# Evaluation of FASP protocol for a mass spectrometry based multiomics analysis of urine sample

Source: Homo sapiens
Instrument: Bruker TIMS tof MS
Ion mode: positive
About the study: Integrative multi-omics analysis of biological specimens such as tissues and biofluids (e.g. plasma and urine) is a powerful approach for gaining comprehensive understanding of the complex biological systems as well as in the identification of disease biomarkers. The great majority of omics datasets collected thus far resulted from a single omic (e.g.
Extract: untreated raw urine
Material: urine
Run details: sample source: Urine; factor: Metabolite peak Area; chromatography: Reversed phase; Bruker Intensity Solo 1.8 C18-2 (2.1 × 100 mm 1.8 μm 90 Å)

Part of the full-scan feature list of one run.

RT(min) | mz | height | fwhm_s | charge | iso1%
7.98 | 559.134 | 3.2e3 | 7 | - | -
7.98 | 399.160 | 3.2e3 | 7 | 1 | 35
7.98 | 453.179 | 2.3e3 | 9 | - | -
7.99 | 219.098 | 5.7e3 | 8 | - | -
7.99 | 121.026 | 3.8e3 | 8 | - | -
7.99 | 395.128 | 3.2e3 | 8 | - | -
7.99 | 485.252 | 2.0e3 | 10 | - | -
7.99 | 416.295 | 2.0e3 | 5 | 1 | 36
8.00 | 569.172 | 3.6e3 | 7 | - | -
8.00 | 345.201 | 3.4e3 | 6 | - | -
8.00 | 273.163 | 3.2e3 | 9 | - | -
8.01 | 316.207 | 8.3e3 | 6 | 1 | 21
8.01 | 123.078 | 2.3e3 | 9 | - | -
8.02 | 291.127 | 4.0e3 | 8 | 1 | 19
8.02 | 252.119 | 2.7e3 | 9 | - | -
8.02 | 428.150 | 2.3e3 | 7 | - | -
8.02 | 393.142 | 2.0e3 | 10 | - | -
8.02 | 327.100 | 1.9e3 | 7 | - | -
8.03 | 311.136 | 2.9e3 | 6 | - | -
8.04 | 245.089 | 2.5e3 | 3 | - | -
8.04 | 407.162 | 2.2e3 | 8 | - | -
8.04 | 357.110 | 2.1e3 | 8 | - | -
8.05 | 262.234 | 7.6e3 | 5 | - | -
8.05 | 329.118 | 5.0e3 | 8 | 1 | 20
8.05 | 351.100 | 3.0e3 | 7 | 1 | 23
8.05 | 379.097 | 2.2e3 | 7 | - | -
8.05 | 153.089 | 2.0e3 | 9 | - | -
8.05 | 411.193 | 2.0e3 | 7 | - | -
8.05 | 208.094 | 1.8e3 | 10 | - | -
8.05 | 177.161 | 1.8e3 | 8 | - | -
8.06 | 287.142 | 7.4e3 | 12 | - | -
8.06 | 209.150 | 3.6e3 | 9 | - | -
8.07 | 449.101 | 6.9e3 | 8 | 1 | 28
8.07 | 273.072 | 5.3e3 | 7 | - | -
8.07 | 347.179 | 3.1e3 | 6 | - | -
8.08 | 191.140 | 3.9e3 | 6 | - | -
8.08 | 412.184 | 2.9e3 | 6 | 1 | 33
8.08 | 44.049 | 2.1e3 | 7 | - | -
8.08 | 213.182 | 2.0e3 | 5 | - | -
8.08 | 389.211 | 1.8e3 | 7 | - | -
8.09 | 385.180 | 5.7e3 | 7 | 1 | 20
8.09 | 350.155 | 3.8e3 | 5 | - | -
8.09 | 278.101 | 2.9e3 | 9 | - | -
8.09 | 260.090 | 2.0e3 | 5 | - | -
8.09 | 192.099 | 2.0e3 | 9 | - | -
8.09 | 279.128 | 2.0e3 | 7 | - | -
8.09 | 306.060 | 1.9e3 | 7 | - | -
8.09 | 314.137 | 1.9e3 | 6 | - | -
8.10 | 372.232 | 5.0e3 | 7 | 1 | 28
8.10 | 229.013 | 3.7e3 | 8 | - | -
8.10 | 232.097 | 2.1e3 | 8 | - | -
8.11 | 289.033 | 8.2e3 | 8 | - | -
8.11 | 293.097 | 3.0e3 | 7 | - | -
8.11 | 306.165 | 2.6e3 | 5 | 1 | 24
8.11 | 297.107 | 2.2e3 | 4 | - | -
8.11 | 231.099 | 1.9e3 | 10 | - | -
8.11 | 426.199 | 2.5e3 | 5 | - | -
8.11 | 231.060 | 2.3e3 | 9 | - | -
8.12 | 369.146 | 5.7e3 | 8 | 1 | 24
8.12 | 192.071 | 5.5e3 | 8 | - | -
8.12 | 523.246 | 5.0e3 | 10 | 1 | 40
8.12 | 234.203 | 3.8e3 | 6 | 1 | 19
8.12 | 381.112 | 2.6e3 | 10 | - | -
8.12 | 311.015 | 2.6e3 | 7 | - | -
8.12 | 447.191 | 2.3e3 | 12 | 1 | 27
8.12 | 424.183 | 1.8e3 | 6 | - | -
8.13 | 293.142 | 5.1e3 | 7 | - | -
8.13 | 432.341 | 4.4e3 | 5 | 1 | 42
8.13 | 254.135 | 2.9e3 | 7 | - | -
8.13 | 115.037 | 2.1e3 | 8 | - | -
8.13 | 305.108 | 1.8e3 | 5 | - | -
8.14 | 147.074 | 5.9e3 | 7 | - | -
8.14 | 129.064 | 5.8e3 | 7 | - | -
8.14 | 209.077 | 5.0e3 | 9 | 1 | 19
8.14 | 207.098 | 4.3e3 | 12 | - | -
8.14 | 193.083 | 4.1e3 | 8 | - | -
8.14 | 305.181 | 3.5e3 | 6 | 1 | 25
8.14 | 46.064 | 2.6e3 | 14 | - | -
8.14 | 297.086 | 2.1e3 | 12 | - | -
8.14 | 253.150 | 1.9e3 | 6 | - | -
8.15 | 130.048 | 7.9e3 | 8 | - | -
8.15 | 387.157 | 6.0e3 | 8 | 1 | 18
8.15 | 473.192 | 2.8e3 | 8 | 1 | 26
8.15 | 329.154 | 2.8e3 | 9 | - | -
8.15 | 242.135 | 2.6e3 | 8 | - | -
8.15 | 391.094 | 2.3e3 | 7 | - | -
8.16 | 249.109 | 5.3e3 | 7 | 1 | 24
8.16 | 358.253 | 3.8e3 | 10 | 1 | 32
8.16 | 461.158 | 2.3e3 | 6 | - | -
8.16 | 306.259 | 2.0e3 | 6 | - | -
8.17 | 483.140 | 8.4e3 | 8 | 1 | 22
8.17 | 285.129 | 6.1e3 | 8 | 1 | 17
8.17 | 475.240 | 5.0e3 | 5 | 1 | 32
8.17 | 171.135 | 4.7e3 | 9 | - | -
8.17 | 153.125 | 4.6e3 | 8 | - | -
8.17 | 347.165 | 4.2e3 | 10 | - | -
8.17 | 229.140 | 3.4e3 | 7 | 1 | 14
8.17 | 69.032 | 3.0e3 | 7 | - | -
8.17 | 455.148 | 2.7e3 | 9 | - | -
8.17 | 221.125 | 2.1e3 | 7 | - | -
8.17 | 279.118 | 1.8e3 | 6 | - | -
8.17 | 458.283 | 1.8e3 | 5 | - | -
8.18 | 266.098 | 8.9e3 | 8 | - | -
8.18 | 385.107 | 4.2e3 | 9 | 1 | 29
8.18 | 268.132 | 4.0e3 | 6 | - | -
8.18 | 450.224 | 3.1e3 | 5 | 1 | 41
8.18 | 235.054 | 2.4e3 | 7 | - | -
8.18 | 337.084 | 2.4e3 | 14 | - | -
8.18 | 269.186 | 2.3e3 | 5 | - | -
8.18 | 395.128 | 1.9e3 | 8 | - | -
8.18 | 233.088 | 1.7e3 | 9 | - | -
8.19 | 407.089 | 2.3e3 | 6 | - | -
8.19 | 189.145 | 2.2e3 | 8 | - | -
8.19 | 281.097 | 2.0e3 | 8 | - | -
8.20 | 349.084 | 6.3e3 | 7 | 1 | 27
8.20 | 213.156 | 5.2e3 | 7 | - | -
8.20 | 281.143 | 3.5e3 | 7 | 1 | 21
8.20 | 163.073 | 3.2e3 | 8 | - | -
8.20 | 151.073 | 2.7e3 | 9 | - | -
8.20 | 149.057 | 2.4e3 | 8 | - | -
8.20 | 422.222 | 2.0e3 | 8 | - | -
8.20 | 421.154 | 1.8e3 | 8 | 1 | 32
8.21 | 513.129 | 8.8e3 | 8 | 1 | 30
8.21 | 134.094 | 5.8e3 | 6 | 1 | 12
8.21 | 303.191 | 5.1e3 | 7 | 1 | 16
8.21 | 249.118 | 4.8e3 | 2 | - | -
8.21 | 162.089 | 4.5e3 | 6 | - | -
8.21 | 91.053 | 2.9e3 | 21 | - | -
8.21 | 123.042 | 2.8e3 | 3 | - | -
8.21 | 197.126 | 2.5e3 | 8 | - | -
8.22 | 205.083 | 6.4e3 | 8 | - | -
8.22 | 508.174 | 4.8e3 | 8 | - | -
8.22 | 308.148 | 3.5e3 | 8 | 1 | 26
8.22 | 265.102 | 2.5e3 | 11 | - | -
8.22 | 175.073 | 2.1e3 | 6 | - | -
8.22 | 225.120 | 1.8e3 | 10 | - | -
8.22 | 481.125 | 1.8e3 | 8 | 1 | 32
8.23 | 425.138 | 5.2e3 | 10 | 1 | 31
8.23 | 257.186 | 2.3e3 | 6 | - | -
8.23 | 285.180 | 2.2e3 | 7 | - | -
8.23 | 407.127 | 2.1e3 | 8 | 1 | 34
8.24 | 509.155 | 8.9e3 | 8 | - | -
8.24 | 443.148 | 4.2e3 | 6 | 1 | 33
8.24 | 385.141 | 3.4e3 | 8 | 1 | 42
8.24 | 399.122 | 2.0e3 | 8 | - | -
8.25 | 187.130 | 2.3e3 | 9 | - | -
8.25 | 183.099 | 2.0e3 | 9 | - | -
8.26 | 302.098 | 2.7e3 | 8 | 1 | 34
8.26 | 345.113 | 2.7e3 | 8 | 1 | 34
8.27 | 301.113 | 6.3e3 | 6 | 1 | 17
8.27 | 276.723 | 6.0e3 | 5 | 2 | 26
8.27 | 351.244 | 4.5e3 | 5 | 2 | 46
8.27 | 478.257 | 4.5e3 | 12 | 1 | 31
8.27 | 417.313 | 3.4e3 | 6 | 1 | 24
8.27 | 221.076 | 2.2e3 | 10 | - | -
8.28 | 393.142 | 7.3e3 | 6 | 1 | 27
8.28 | 331.249 | 3.8e3 | 6 | 2 | 50
8.28 | 223.093 | 3.0e3 | 8 | - | -
8.28 | 551.178 | 2.9e3 | 8 | - | -
8.28 | 331.185 | 2.2e3 | 7 | - | -
8.28 | 362.198 | 2.1e3 | 7 | - | -
8.28 | 322.196 | 2.1e3 | 7 | 1 | 29
8.28 | 346.253 | 1.9e3 | 6 | - | -
8.29 | 360.269 | 3.9e3 | 6 | - | -
8.29 | 332.237 | 2.0e3 | 6 | - | -
8.29 | 487.167 | 1.9e3 | 8 | - | -
8.30 | 504.200 | 6.5e3 | 7 | 1 | 25
8.30 | 261.108 | 2.7e3 | 8 | - | -
8.30 | 449.246 | 2.6e3 | 6 | 1 | 34
8.30 | 510.158 | 2.6e3 | 7 | - | -
8.30 | 547.206 | 1.9e3 | 7 | - | -
8.31 | 249.108 | 4.3e3 | 7 | - | -
8.31 | 181.083 | 3.5e3 | 8 | - | -
8.31 | 253.139 | 2.4e3 | 12 | - | -
8.31 | 237.110 | 2.1e3 | 13 | - | -
8.31 | 315.227 | 2.0e3 | 7 | - | -
8.31 | 67.053 | 1.9e3 | 16 | - | -
8.32 | 203.067 | 9.1e3 | 7 | 1 | 13
8.32 | 491.257 | 6.1e3 | 6 | - | -
8.32 | 461.221 | 3.9e3 | 5 | 1 | 27
8.32 | 477.255 | 3.8e3 | 5 | - | -
8.32 | 349.196 | 3.3e3 | 7 | 1 | 25
8.32 | 297.217 | 2.9e3 | 6 | 1 | 26
8.32 | 287.195 | 2.8e3 | 11 | - | -
8.32 | 315.190 | 1.9e3 | 8 | - | -
8.33 | 416.346 | 5.1e3 | 6 | 1 | 31
8.33 | 255.207 | 2.6e3 | 5 | 1 | 24
8.33 | 342.222 | 2.0e3 | 6 | - | -
8.34 | 361.195 | 6.6e3 | 6 | - | -
8.34 | 527.275 | 3.7e3 | 6 | 1 | 41
8.34 | 325.160 | 2.2e3 | 7 | 1 | 23
8.34 | 567.269 | 2.1e3 | 5 | - | -
8.34 | 445.139 | 2.0e3 | 7 | - | -
8.34 | 441.132 | 1.8e3 | 7 | - | -
8.34 | 206.079 | 1.8e3 | 8 | - | -
8.35 | 353.154 | 3.2e3 | 6 | 1 | 24
8.35 | 492.260 | 2.2e3 | 7 | - | -
8.35 | 292.186 | 2.2e3 | 5 | - | -
8.35 | 535.137 | 2.2e3 | 14 | - | -
8.35 | 333.200 | 1.8e3 | 9 | 1 | 33
